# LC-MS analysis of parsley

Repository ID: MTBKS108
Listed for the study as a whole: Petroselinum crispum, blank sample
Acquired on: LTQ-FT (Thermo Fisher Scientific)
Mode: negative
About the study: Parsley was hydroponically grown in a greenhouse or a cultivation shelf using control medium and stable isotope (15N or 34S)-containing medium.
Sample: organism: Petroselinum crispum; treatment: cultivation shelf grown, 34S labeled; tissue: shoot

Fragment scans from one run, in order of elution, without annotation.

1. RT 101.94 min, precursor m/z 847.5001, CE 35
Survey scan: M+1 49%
'683.705' '6'; '701.541' '100'

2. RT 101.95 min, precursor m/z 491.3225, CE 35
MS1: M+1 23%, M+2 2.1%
'235.057' '11'; '255.226' '14'; '293.051' '33';
'357.384' '34'; '358.427' '25'; '406.139' '13';
'445.535' '53'; '446.468' '38'; '448.289' '13';
'456.010' '22'; '473.513' '72'; '474.824' '22';
'475.535' '100'; '476.785' '28'

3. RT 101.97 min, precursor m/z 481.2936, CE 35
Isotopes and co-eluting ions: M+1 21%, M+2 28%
'168.904' '33'; '218.876' '10'; '230.822' '10';
'281.017' '35'; '282.213' '13'; '331.103' '58';
'365.896' '9'; '434.917' '11'; '435.529' '92';
'437.167' '36'; '449.357' '49'; '450.423' '13';
'463.362' '100'; '464.500' '22'

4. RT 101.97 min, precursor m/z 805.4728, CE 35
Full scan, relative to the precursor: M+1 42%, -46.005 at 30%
'758.475' '100'; '759.608' '45'; '776.217' '3'

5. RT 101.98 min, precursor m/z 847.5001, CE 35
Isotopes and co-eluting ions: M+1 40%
'683.653' '8'; '701.527' '100'

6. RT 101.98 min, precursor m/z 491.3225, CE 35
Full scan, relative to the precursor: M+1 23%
'239.925' '5'; '256.244' '4'; '277.289' '5';
'293.159' '9'; '343.233' '5'; '357.335' '12';
'358.241' '5'; '447.519' '17'; '456.282' '6';
'464.221' '7'; '473.459' '32'; '475.324' '100';
'476.577' '8'; '477.421' '10'

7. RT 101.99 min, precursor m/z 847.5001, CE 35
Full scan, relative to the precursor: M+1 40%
'683.625' '6'; '701.569' '100'; '702.545' '34'

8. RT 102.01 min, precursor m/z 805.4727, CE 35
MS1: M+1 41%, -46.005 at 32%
'730.198' '4'; '758.453' '100'; '759.532' '45';
'776.248' '4'; '777.103' '4'

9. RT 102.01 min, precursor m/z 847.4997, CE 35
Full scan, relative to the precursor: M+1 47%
'683.506' '5'; '701.582' '100'; '702.571' '43'

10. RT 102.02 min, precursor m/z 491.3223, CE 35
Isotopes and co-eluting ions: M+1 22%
'357.334' '18'; '408.288' '11'; '429.420' '10';
'445.518' '70'; '446.432' '33'; '447.469' '25';
'448.344' '9'; '449.702' '9'; '454.479' '9';
'463.418' '16'; '473.426' '49'; '474.224' '25';
'475.444' '100'; '477.496' '26'

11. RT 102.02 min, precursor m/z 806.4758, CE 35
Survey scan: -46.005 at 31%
'714.600' '4'; '745.832' '4'; '759.530' '100';
'760.479' '92'; '762.282' '4'; '788.100' '6'

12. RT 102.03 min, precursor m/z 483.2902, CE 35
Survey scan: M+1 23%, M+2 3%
'341.374' '22'; '396.335' '15'; '409.393' '29';
'427.257' '24'; '435.469' '14'; '436.357' '36';
'437.331' '39'; '437.944' '15'; '439.466' '100';
'441.210' '14'; '447.314' '44'; '451.489' '33';
'455.431' '21'; '464.495' '62'

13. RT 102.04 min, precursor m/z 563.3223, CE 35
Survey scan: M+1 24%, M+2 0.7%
'163.066' '9'; '269.153' '100'; '431.310' '21';
'443.193' '6'; '545.595' '4'

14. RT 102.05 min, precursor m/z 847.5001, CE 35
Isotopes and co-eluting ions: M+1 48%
'683.623' '7'; '701.569' '100'; '702.564' '34'

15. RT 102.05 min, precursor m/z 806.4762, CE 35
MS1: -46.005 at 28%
'475.131' '3'; '758.829' '18'; '759.617' '100';
'760.484' '71'; '762.445' '3'; '787.887' '6';
'788.786' '9'

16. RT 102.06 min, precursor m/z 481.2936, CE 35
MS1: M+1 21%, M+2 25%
'341.359' '20'; '366.310' '38'; '380.454' '20';
'381.282' '32'; '409.370' '20'; '436.373' '89';
'437.416' '95'; '439.369' '30'; '446.534' '20';
'447.497' '19'; '451.483' '26'; '452.919' '29';
'464.357' '76'; '465.460' '100'

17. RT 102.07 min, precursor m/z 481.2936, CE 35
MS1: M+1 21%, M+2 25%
'228.818' '17'; '241.254' '11'; '299.219' '24';
'355.678' '19'; '366.297' '15'; '422.519' '17';
'435.384' '52'; '436.455' '50'; '437.475' '22';
'449.531' '51'; '450.503' '25'; '451.336' '17';
'463.355' '100'; '464.439' '61'

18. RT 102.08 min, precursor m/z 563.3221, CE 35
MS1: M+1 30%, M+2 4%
'162.926' '17'; '269.116' '100'; '431.178' '19'

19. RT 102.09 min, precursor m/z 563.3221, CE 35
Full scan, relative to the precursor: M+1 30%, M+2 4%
'162.973' '13'; '255.292' '100'; '256.267' '35';
'269.092' '21'; '270.130' '18'; '432.264' '5';
'519.568' '3'

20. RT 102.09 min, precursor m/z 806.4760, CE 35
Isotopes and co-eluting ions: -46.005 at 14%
'731.740' '5'; '758.311' '3'; '759.469' '84';
'760.476' '100'; '778.211' '3'; '787.722' '5';
'788.718' '10'

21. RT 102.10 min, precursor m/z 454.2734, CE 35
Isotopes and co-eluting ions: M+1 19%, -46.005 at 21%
'407.378' '21'; '408.354' '100'; '435.668' '9'

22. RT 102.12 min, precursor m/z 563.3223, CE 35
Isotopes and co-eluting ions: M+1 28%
'162.920' '11'; '255.309' '100'; '269.117' '59';
'431.271' '12'

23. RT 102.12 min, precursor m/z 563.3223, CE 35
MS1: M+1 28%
'163.002' '14'; '255.300' '100'; '269.170' '17';
'270.218' '15'; '432.233' '7'

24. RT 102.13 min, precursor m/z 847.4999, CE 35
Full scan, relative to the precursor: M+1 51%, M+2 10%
'684.576' '7'; '701.781' '35'; '702.609' '100';
'703.557' '25'

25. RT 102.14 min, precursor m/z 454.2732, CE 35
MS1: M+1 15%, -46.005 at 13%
'407.340' '24'; '408.348' '100'; '436.323' '5'

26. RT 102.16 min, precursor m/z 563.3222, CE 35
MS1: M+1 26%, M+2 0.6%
'162.935' '14'; '164.117' '4'; '255.284' '100';
'269.119' '20'; '270.140' '23'; '432.038' '7';
'545.554' '4'

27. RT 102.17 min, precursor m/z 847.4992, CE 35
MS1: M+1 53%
'684.584' '7'; '701.674' '33'; '702.572' '100';
'703.539' '29'

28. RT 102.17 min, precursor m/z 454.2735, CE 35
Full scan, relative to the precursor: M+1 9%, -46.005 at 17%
'407.425' '8'; '408.366' '100'; '436.255' '4'

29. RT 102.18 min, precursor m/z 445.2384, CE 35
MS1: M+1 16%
'306.307' '7'; '313.255' '7'; '340.230' '11';
'357.253' '14'; '381.206' '100'; '388.268' '24';
'389.158' '18'; '391.669' '8'; '399.121' '35';
'400.460' '69'; '407.432' '10'; '426.670' '24';
'429.526' '13'; '440.727' '6'

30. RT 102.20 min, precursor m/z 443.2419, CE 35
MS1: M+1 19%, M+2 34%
'253.259' '14'; '353.352' '24'; '367.389' '10';
'383.024' '10'; '387.346' '83'; '388.898' '15';
'397.272' '13'; '399.383' '37'; '407.358' '100';
'415.329' '22'; '424.269' '47'; '425.359' '58';
'426.656' '12'; '435.239' '15'

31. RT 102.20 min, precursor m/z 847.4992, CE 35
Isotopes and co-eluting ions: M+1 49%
'684.638' '7'; '701.598' '23'; '702.575' '100';
'703.568' '22'

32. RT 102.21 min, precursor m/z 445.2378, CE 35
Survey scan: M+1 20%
'277.239' '34'; '327.219' '8'; '337.129' '10';
'355.346' '8'; '373.449' '10'; '381.056' '100';
'387.280' '34'; '388.429' '33'; '395.827' '12';
'400.441' '33'; '409.664' '14'; '427.424' '23';
'428.524' '9'; '439.331' '13'

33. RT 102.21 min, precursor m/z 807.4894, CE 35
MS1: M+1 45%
'397.400' '32'; '443.470' '25'; '559.145' '30';
'692.342' '23'; '719.529' '27'; '750.862' '27';
'762.639' '73'; '763.436' '100'; '766.028' '27';
'772.763' '48'; '781.558' '43'; '787.253' '36';
'791.167' '28'; '791.998' '27'

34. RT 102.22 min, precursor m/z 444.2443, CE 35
'219.032' '17'; '229.023' '14'; '385.086' '14';
'387.451' '37'; '390.475' '11'; '398.060' '23';
'399.347' '49'; '400.315' '29'; '407.460' '78';
'408.361' '31'; '409.048' '11'; '425.450' '100';
'426.897' '12'; '437.192' '28'

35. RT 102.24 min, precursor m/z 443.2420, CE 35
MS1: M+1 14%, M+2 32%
'255.258' '22'; '294.271' '15'; '326.369' '9';
'342.263' '16'; '362.321' '11'; '381.340' '16';
'383.467' '14'; '387.282' '59'; '398.471' '25';
'399.426' '46'; '401.282' '12'; '407.365' '99';
'424.361' '63'; '425.446' '100'

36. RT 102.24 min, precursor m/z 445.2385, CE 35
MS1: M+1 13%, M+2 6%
'130.859' '15'; '277.222' '19'; '355.407' '11';
'381.122' '100'; '389.383' '17'; '399.166' '13';
'400.325' '30'; '401.434' '50'; '409.463' '16';
'417.400' '10'; '426.374' '27'; '427.525' '27';
'439.250' '15'; '441.374' '9'

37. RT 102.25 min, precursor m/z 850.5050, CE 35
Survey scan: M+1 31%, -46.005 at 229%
'684.610' '4'; '685.624' '8'; '701.501' '6';
'702.543' '42'; '703.562' '100'; '704.635' '19'

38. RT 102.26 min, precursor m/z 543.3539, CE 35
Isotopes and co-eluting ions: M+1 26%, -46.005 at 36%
'180.188' '10'; '252.996' '9'; '293.232' '7';
'343.165' '8'; '457.388' '24'; '475.398' '100';
'497.239' '21'; '498.311' '39'; '499.549' '71';
'506.969' '13'; '510.942' '8'; '515.353' '30';
'524.758' '9'; '525.477' '85'

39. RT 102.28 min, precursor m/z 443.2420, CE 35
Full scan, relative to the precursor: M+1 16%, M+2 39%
'293.225' '16'; '307.357' '31'; '329.371' '13';
'353.113' '19'; '381.405' '21'; '383.258' '15';
'384.026' '15'; '387.392' '80'; '388.465' '22';
'389.333' '34'; '399.376' '78'; '407.327' '68';
'424.327' '62'; '425.485' '100'

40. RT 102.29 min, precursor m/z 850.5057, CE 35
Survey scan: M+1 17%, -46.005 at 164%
'685.572' '6'; '701.576' '9'; '702.558' '33';
'703.609' '100'; '704.683' '16'; '785.303' '3';
'803.444' '3'; '804.466' '3'; '831.753' '3'

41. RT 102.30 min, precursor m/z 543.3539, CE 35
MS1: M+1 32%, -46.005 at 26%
'313.325' '9'; '405.267' '21'; '409.321' '16';
'457.452' '11'; '470.140' '8'; '475.515' '97';
'485.222' '8'; '497.598' '32'; '498.461' '49';
'499.421' '32'; '511.254' '13'; '515.487' '17';
'524.703' '38'; '525.553' '100'

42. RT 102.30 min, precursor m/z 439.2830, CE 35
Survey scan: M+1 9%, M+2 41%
'353.402' '3'; '355.059' '7'; '377.448' '8';
'379.390' '5'; '393.313' '5'; '395.354' '16';
'403.320' '4'; '409.727' '6'; '421.287' '100';
'422.177' '3'

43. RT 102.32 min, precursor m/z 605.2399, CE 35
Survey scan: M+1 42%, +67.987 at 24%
'269.078' '11'; '473.314' '4'; '529.348' '100';
'545.239' '4'; '561.281' '5'; '563.216' '8';
'573.103' '30'

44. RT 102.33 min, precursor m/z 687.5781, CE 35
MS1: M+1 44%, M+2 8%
'279.314' '10'; '280.261' '3'; '353.329' '7';
'373.232' '4'; '391.250' '4'; '531.730' '3';
'613.230' '3'; '615.584' '3'; '641.713' '100';
'643.020' '5'; '645.488' '13'; '651.633' '9';
'655.630' '4'; '669.493' '17'

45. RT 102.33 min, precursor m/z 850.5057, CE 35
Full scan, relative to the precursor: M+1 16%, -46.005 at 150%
'685.520' '4'; '701.779' '8'; '702.578' '32';
'703.540' '100'; '704.686' '15'; '804.375' '3';
'831.651' '3'

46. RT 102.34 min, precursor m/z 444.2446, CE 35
'331.243' '25'; '342.111' '16'; '382.696' '22';
'387.428' '81'; '399.339' '38'; '400.383' '100';
'402.474' '24'; '407.655' '25'; '408.475' '36';
'416.287' '26'; '425.441' '26'; '426.328' '46';
'428.475' '17'; '429.326' '17'

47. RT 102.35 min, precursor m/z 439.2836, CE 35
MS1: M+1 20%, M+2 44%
'209.132' '5'; '235.197' '6'; '279.199' '4';
'355.028' '8'; '367.248' '5'; '392.981' '7';
'394.841' '7'; '396.428' '6'; '403.403' '23';
'421.363' '100'; '423.469' '5'; '425.200' '14';
'434.942' '3'; '437.250' '4'

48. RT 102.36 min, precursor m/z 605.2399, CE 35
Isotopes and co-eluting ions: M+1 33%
'529.330' '100'; '573.197' '31'

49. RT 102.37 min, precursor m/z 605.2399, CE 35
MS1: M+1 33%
'529.332' '58'; '530.301' '100'; '561.371' '4';
'573.131' '21'; '574.169' '25'

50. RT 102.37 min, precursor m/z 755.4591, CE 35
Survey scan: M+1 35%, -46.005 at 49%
'313.304' '3'; '507.558' '3'; '527.379' '5';
'587.265' '3'; '679.633' '6'; '701.607' '100';
'709.083' '16'; '711.270' '8'; '727.599' '5';
'737.263' '10'

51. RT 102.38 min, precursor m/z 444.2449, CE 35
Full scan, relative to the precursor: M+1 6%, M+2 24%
'286.695' '14'; '387.410' '53'; '399.388' '66';
'400.417' '100'; '401.245' '13'; '407.363' '26';
'408.159' '39'; '415.326' '23'; '416.393' '21';
'418.784' '14'; '425.427' '48'; '426.402' '25';
'428.139' '23'; '429.384' '87'

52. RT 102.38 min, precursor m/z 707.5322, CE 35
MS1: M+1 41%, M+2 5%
'299.332' '57'; '606.166' '12'; '622.686' '11';
'643.082' '9'; '645.641' '11'; '647.605' '20';
'649.584' '15'; '653.563' '100'; '660.919' '13';
'662.948' '15'; '663.597' '17'; '675.122' '31';
'688.754' '38'; '689.783' '40'

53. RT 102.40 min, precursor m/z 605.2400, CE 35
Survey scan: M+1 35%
'529.347' '100'; '573.101' '27'

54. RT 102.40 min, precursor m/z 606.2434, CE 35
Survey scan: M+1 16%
'529.355' '100'; '530.356' '89'; '561.331' '3';
'573.149' '36'; '574.177' '22'

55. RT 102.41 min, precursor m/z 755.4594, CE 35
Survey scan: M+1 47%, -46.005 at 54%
'387.477' '4'; '615.704' '3'; '692.575' '4';
'701.715' '100'; '709.095' '19'; '709.799' '5';
'711.490' '3'; '719.251' '4'

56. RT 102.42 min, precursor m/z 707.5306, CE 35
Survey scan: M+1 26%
'299.332' '52'; '351.287' '25'; '435.149' '29';
'606.261' '25'; '631.273' '30'; '641.432' '26';
'651.189' '28'; '651.872' '25'; '653.516' '88';
'661.326' '31'; '663.537' '82'; '675.385' '27';
'688.942' '100'; '689.676' '92'

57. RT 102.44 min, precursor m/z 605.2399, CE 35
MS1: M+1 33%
'529.359' '100'; '530.341' '57'; '561.373' '3';
'573.111' '34'; '574.230' '16'

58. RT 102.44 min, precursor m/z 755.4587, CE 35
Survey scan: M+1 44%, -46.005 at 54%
'387.415' '4'; '442.959' '4'; '451.080' '4';
'587.398' '4'; '631.308' '4'; '668.197' '5';
'701.791' '100'; '709.479' '17'; '710.697' '9';
'711.656' '6'; '737.646' '7'

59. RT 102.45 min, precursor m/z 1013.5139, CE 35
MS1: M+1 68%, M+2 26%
'628.340' '14'; '682.472' '100'; '683.728' '22';
'685.626' '15'; '729.496' '16'; '867.043' '28';
'871.688' '20'; '879.430' '15'; '884.246' '19';
'968.113' '21'; '969.306' '28'; '995.161' '28';
'996.060' '36'; '997.971' '17'

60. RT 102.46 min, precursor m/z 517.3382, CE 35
'223.170' '6'; '400.423' '7'; '432.794' '6';
'445.658' '12'; '459.292' '12'; '463.424' '100';
'473.269' '22'; '475.444' '22'; '479.225' '8';
'489.432' '6'; '498.587' '7'; '499.445' '21';
'501.366' '14'; '515.466' '7'

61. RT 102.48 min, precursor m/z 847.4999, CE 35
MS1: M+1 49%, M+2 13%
'683.606' '7'; '701.553' '100'

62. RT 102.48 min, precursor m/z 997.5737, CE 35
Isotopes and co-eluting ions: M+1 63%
'418.424' '20'; '673.229' '18'; '717.543' '20';
'800.612' '17'; '817.566' '23'; '827.699' '17';
'952.692' '25'; '953.575' '19'; '954.478' '21';
'965.364' '45'; '969.024' '19'; '978.848' '85';
'979.534' '24'; '980.415' '100'

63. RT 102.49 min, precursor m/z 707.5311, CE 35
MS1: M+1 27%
'299.337' '100'; '311.277' '22'; '351.152' '13';
'631.836' '17'; '645.630' '15'; '648.319' '14';
'649.019' '20'; '653.618' '88'; '662.172' '18';
'663.556' '36'; '670.661' '14'; '689.014' '91';
'689.770' '49'; '690.562' '22'

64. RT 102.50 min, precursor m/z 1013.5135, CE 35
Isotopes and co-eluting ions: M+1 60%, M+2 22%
'541.356' '30'; '552.463' '39'; '682.546' '100';
'759.597' '44'; '892.304' '26'; '929.486' '31';
'951.528' '29'; '952.883' '36'; '955.962' '29';
'963.029' '28'; '994.826' '50'; '995.873' '93';
'996.929' '28'; '997.668' '27'

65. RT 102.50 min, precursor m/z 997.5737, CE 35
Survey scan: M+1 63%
'475.545' '3'; '608.598' '4'; '657.958' '3';
'668.561' '10'; '687.963' '5'; '749.856' '4';
'944.094' '7'; '952.635' '6'; '955.014' '8';
'979.932' '28'; '980.663' '100'; '981.291' '5';
'981.941' '8'

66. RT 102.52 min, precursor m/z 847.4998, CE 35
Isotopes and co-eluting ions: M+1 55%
'683.606' '7'; '701.561' '100'

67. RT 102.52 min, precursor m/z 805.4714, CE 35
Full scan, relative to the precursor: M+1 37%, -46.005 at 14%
'474.281' '4'; '758.472' '100'; '759.521' '35';
'776.174' '4'

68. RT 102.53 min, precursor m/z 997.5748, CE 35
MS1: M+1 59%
'593.408' '14'; '636.036' '13'; '689.492' '14';
'816.067' '17'; '817.372' '19'; '839.969' '18';
'905.787' '16'; '920.426' '31'; '935.573' '18';
'951.464' '50'; '953.491' '29'; '978.659' '85';
'979.506' '48'; '980.561' '100'

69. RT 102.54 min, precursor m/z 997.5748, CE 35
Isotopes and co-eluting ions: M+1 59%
'787.746' '5'; '850.378' '6'; '911.551' '5';
'936.037' '6'; '937.487' '9'; '941.651' '5';
'954.793' '6'; '966.877' '3'; '979.617' '8';
'980.638' '100'; '981.755' '9'

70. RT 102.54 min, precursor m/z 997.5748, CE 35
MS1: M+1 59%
'668.320' '13'; '731.435' '6'; '783.688' '8';
'828.708' '7'; '829.524' '10'; '849.202' '5';
'860.211' '5'; '938.877' '6'; '952.860' '19';
'954.202' '8'; '955.700' '11'; '980.737' '47';
'981.617' '100'; '982.865' '24'

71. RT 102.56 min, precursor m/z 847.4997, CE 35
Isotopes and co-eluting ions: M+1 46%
'683.642' '7'; '701.560' '100'

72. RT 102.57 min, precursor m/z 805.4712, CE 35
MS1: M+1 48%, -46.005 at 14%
'474.328' '3'; '758.467' '100'; '759.423' '24';
'776.093' '5'

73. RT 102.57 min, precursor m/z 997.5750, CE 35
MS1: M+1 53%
'397.288' '15'; '421.276' '10'; '724.272' '13';
'727.505' '13'; '747.279' '12'; '846.794' '26';
'933.053' '17'; '936.714' '16'; '950.624' '30';
'951.282' '40'; '953.746' '20'; '978.700' '100';
'979.839' '44'; '980.803' '49'

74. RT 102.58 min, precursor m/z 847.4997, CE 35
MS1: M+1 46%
'683.567' '9'; '684.717' '4'; '701.554' '100';
'702.654' '39'

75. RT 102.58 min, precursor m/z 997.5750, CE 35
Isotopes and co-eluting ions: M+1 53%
'668.495' '4'; '673.085' '7'; '674.249' '5';
'863.660' '4'; '893.830' '4'; '924.953' '5';
'933.801' '4'; '937.717' '7'; '951.308' '63';
'952.214' '11'; '970.925' '5'; '979.576' '28';
'980.623' '100'; '981.636' '18'

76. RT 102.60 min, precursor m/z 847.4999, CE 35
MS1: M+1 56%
'683.541' '7'; '684.571' '4'; '701.574' '100';
'702.634' '36'

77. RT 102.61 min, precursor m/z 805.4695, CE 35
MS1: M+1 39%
'758.457' '100'; '759.548' '42'; '776.126' '3'

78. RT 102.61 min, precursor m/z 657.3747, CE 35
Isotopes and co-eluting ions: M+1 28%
'613.470' '100'

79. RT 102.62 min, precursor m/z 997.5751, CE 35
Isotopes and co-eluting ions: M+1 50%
'553.642' '4'; '579.725' '5'; '668.690' '8';
'815.585' '7'; '817.604' '3'; '938.397' '4';
'956.296' '6'; '967.440' '3'; '971.000' '4';
'980.569' '72'; '981.690' '100'; '982.571' '8'

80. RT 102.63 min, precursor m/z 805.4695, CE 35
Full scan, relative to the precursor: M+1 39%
'758.758' '6'; '759.435' '100'; '760.486' '80';
'761.950' '4'; '787.815' '6'

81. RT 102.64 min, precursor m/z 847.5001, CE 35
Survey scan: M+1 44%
'683.574' '7'; '701.562' '100'; '702.569' '41'

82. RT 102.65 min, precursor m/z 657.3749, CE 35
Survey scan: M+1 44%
'613.487' '100'

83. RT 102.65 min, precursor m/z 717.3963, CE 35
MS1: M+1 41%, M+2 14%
'285.247' '19'; '289.247' '12'; '343.163' '23';
'351.226' '40'; '361.220' '33'; '387.145' '28';
'623.554' '16'; '624.565' '12'; '655.546' '47';
'656.442' '15'; '657.558' '22'; '673.506' '100';
'699.601' '72'; '700.750' '17'

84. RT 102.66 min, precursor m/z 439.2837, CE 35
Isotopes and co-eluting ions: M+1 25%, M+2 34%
'210.965' '4'; '280.315' '4'; '355.142' '5';
'375.390' '6'; '376.380' '4'; '377.447' '11';
'379.138' '14'; '381.724' '4'; '385.183' '4';
'393.451' '21'; '395.297' '13'; '396.280' '5';
'403.231' '10'; '421.144' '100'

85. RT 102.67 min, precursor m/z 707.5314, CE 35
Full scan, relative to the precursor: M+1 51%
'299.300' '86'; '300.244' '23'; '352.040' '33';
'593.486' '23'; '619.176' '32'; '640.057' '24';
'648.732' '33'; '650.467' '35'; '654.503' '26';
'664.159' '29'; '689.750' '100'; '690.697' '29';
'691.495' '23'; '693.653' '36'

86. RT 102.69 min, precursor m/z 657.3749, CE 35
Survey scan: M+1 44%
'613.474' '100'

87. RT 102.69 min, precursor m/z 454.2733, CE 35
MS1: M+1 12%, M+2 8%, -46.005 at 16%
'408.400' '100'; '436.082' '5'

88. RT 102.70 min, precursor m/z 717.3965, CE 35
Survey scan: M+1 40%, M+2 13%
'311.249' '17'; '333.217' '15'; '343.166' '15';
'351.162' '33'; '361.201' '26'; '387.197' '24';
'623.555' '21'; '641.428' '17'; '655.508' '44';
'656.534' '19'; '673.555' '100'; '685.435' '15';
'699.442' '95'; '700.673' '33'

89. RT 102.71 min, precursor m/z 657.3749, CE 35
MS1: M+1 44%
'613.640' '36'; '614.544' '100'

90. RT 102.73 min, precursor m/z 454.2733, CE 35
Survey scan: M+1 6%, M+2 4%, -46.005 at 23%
'407.480' '31'; '408.444' '100'; '435.405' '7'

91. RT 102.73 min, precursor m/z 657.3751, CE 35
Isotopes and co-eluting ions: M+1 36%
'613.540' '35'; '614.499' '100'
